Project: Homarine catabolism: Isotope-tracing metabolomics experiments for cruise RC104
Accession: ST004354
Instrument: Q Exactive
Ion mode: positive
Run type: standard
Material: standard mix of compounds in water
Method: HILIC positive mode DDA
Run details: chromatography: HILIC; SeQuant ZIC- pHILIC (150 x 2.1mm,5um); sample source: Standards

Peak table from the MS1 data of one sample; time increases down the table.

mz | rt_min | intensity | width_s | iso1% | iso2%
320.170 | 8.43 | 2.6e4 | 22 | - | -
105.068 | 8.43 | 2.2e4 | 10 | - | -
260.151 | 8.43 | 1.9e4 | 43 | - | -
292.139 | 8.43 | 1.4e4 | 36 | - | -
104.090 | 8.43 | 8.4e3 | 10 | - | -
304.284 | 8.43 | 7.8e3 | 10 | - | -
219.989 | 8.46 | 1.3e4 | 48 | - | -
244.263 | 8.46 | 7.7e3 | 27 | - | -
314.001 | 8.50 | 1.1e4 | 16 | - | -
168.149 | 8.50 | 7.8e3 | 10 | - | -
328.978 | 8.53 | 8.0e3 | 14 | - | -
310.186 | 8.55 | 1.1e4 | 21 | - | -
267.976 | 8.55 | 1.1e4 | 34 | - | -
317.078 | 8.55 | 8.5e3 | 14 | - | -
120.066 | 8.55 | 7.9e3 | 18 | - | -
104.090 | 8.58 | 1.9e4 | 11 | - | -
143.066 | 8.58 | 8.1e3 | 22 | - | -
324.217 | 8.58 | 7.7e3 | 25 | - | -
104.015 | 8.60 | 1.5e4 | 18 | - | -
171.065 | 8.60 | 1.0e4 | 22 | - | -
84.058 | 8.62 | 2.9e4 | 9 | - | -
349.160 | 8.62 | 2.3e4 | 17 | - | -
249.119 | 8.62 | 1.5e4 | 17 | - | -
60.058 | 8.62 | 1.3e4 | 7 | - | -
168.069 | 8.62 | 1.0e4 | 31 | - | -
103.039 | 8.62 | 1.0e4 | 15 | - | -
394.170 | 8.62 | 9.8e3 | 11 | - | -
235.117 | 8.62 | 9.5e3 | 7 | - | -
215.089 | 8.62 | 9.4e3 | 15 | - | -
189.076 | 8.65 | 3.4e4 | 16 | - | -
122.081 | 8.65 | 1.9e4 | 12 | - | -
313.089 | 8.65 | 1.5e4 | 16 | - | -
76.076 | 8.65 | 1.4e4 | 22 | - | -
103.797 | 8.67 | 3.4e4 | 9 | - | -
104.346 | 8.67 | 3.1e4 | 9 | - | -
105.055 | 8.67 | 2.1e4 | 15 | - | -
338.181 | 8.67 | 1.3e4 | 9 | - | -
95.086 | 8.67 | 1.1e4 | 9 | - | -
210.059 | 8.67 | 1.1e4 | 25 | - | -
216.096 | 8.67 | 1.0e4 | 24 | - | -
186.036 | 8.67 | 9.1e3 | 30 | - | -
180.073 | 8.67 | 8.7e3 | 22 | - | -
182.117 | 8.67 | 8.5e3 | 13 | - | -
104.090 | 8.69 | 2.6e4 | 13 | - | -
257.099 | 8.69 | 2.5e4 | 12 | - | -
174.112 | 8.69 | 2.3e4 | 16 | - | -
104.127 | 8.69 | 1.7e4 | 19 | - | -
123.032 | 8.69 | 1.3e4 | 25 | - | -
221.075 | 8.71 | 3.5e4 | 21 | - | -
104.051 | 8.71 | 2.9e4 | 8 | - | -
113.060 | 8.71 | 2.7e4 | 15 | - | -
234.133 | 8.71 | 2.7e4 | 18 | - | -
211.093 | 8.71 | 2.7e4 | 15 | - | -
252.119 | 8.71 | 1.4e4 | 20 | - | -
104.170 | 8.71 | 9.4e3 | 11 | - | -
88.113 | 8.71 | 8.8e3 | 21 | - | -
192.061 | 8.71 | 8.3e3 | 12 | - | -
368.079 | 8.71 | 8.2e3 | 15 | - | -
242.222 | 8.73 | 3.1e4 | 64 | - | -
263.135 | 8.73 | 3.0e4 | 17 | - | -
74.024 | 8.73 | 2.4e4 | 15 | - | -
60.058 | 8.73 | 1.6e4 | 5 | - | -
250.051 | 8.73 | 1.4e4 | 17 | - | -
265.049 | 8.73 | 1.4e4 | 26 | - | -
104.087 | 8.73 | 9.1e3 | 9 | - | -
98.060 | 8.73 | 7.7e3 | 36 | - | -
161.096 | 8.75 | 2.6e4 | 11 | - | -
220.041 | 8.75 | 1.8e4 | 14 | - | -
279.065 | 8.75 | 1.5e4 | 16 | - | -
176.128 | 8.75 | 1.4e4 | 22 | - | -
238.086 | 8.75 | 1.4e4 | 8 | - | -
288.289 | 8.75 | 9.3e3 | 47 | - | -
144.138 | 8.75 | 9.0e3 | 19 | - | -
192.088 | 8.78 | 2.2e4 | 17 | - | -
95.049 | 8.78 | 2.1e4 | 30 | - | -
221.084 | 8.78 | 1.5e4 | 16 | - | -
284.145 | 8.78 | 1.2e4 | 16 | - | -
115.095 | 8.78 | 9.8e3 | 37 | - | -
223.112 | 8.78 | 9.5e3 | 13 | - | -
166.073 | 8.78 | 9.4e3 | 20 | - | -
65.027 | 8.78 | 8.4e3 | 29 | - | -
192.175 | 8.78 | 8.2e3 | 34 | - | -
182.031 | 8.80 | 3.6e4 | 38 | - | -
224.106 | 8.80 | 1.5e4 | 14 | - | -
359.138 | 8.80 | 1.0e4 | 26 | - | -
117.102 | 8.80 | 9.1e3 | 14 | - | -
60.058 | 8.82 | 1.9e4 | 8 | - | -
227.018 | 8.82 | 1.2e4 | 27 | - | -
115.059 | 8.84 | 2.3e4 | 14 | - | -
313.143 | 8.84 | 1.5e4 | 9 | - | -
216.095 | 8.84 | 1.2e4 | 17 | - | -
88.096 | 8.86 | 3.0e4 | 142 | - | -
93.022 | 8.86 | 1.3e4 | 55 | - | -
63.064 | 8.86 | 9.4e3 | 18 | - | -
140.997 | 8.88 | 1.5e4 | 22 | - | -
182.077 | 8.88 | 1.4e4 | 31 | - | -
437.996 | 8.88 | 1.2e4 | 9 | - | -
62.019 | 8.91 | 3.4e4 | 14 | - | -
143.014 | 8.91 | 2.4e4 | 9 | - | -
103.022 | 8.91 | 1.8e4 | 14 | - | -
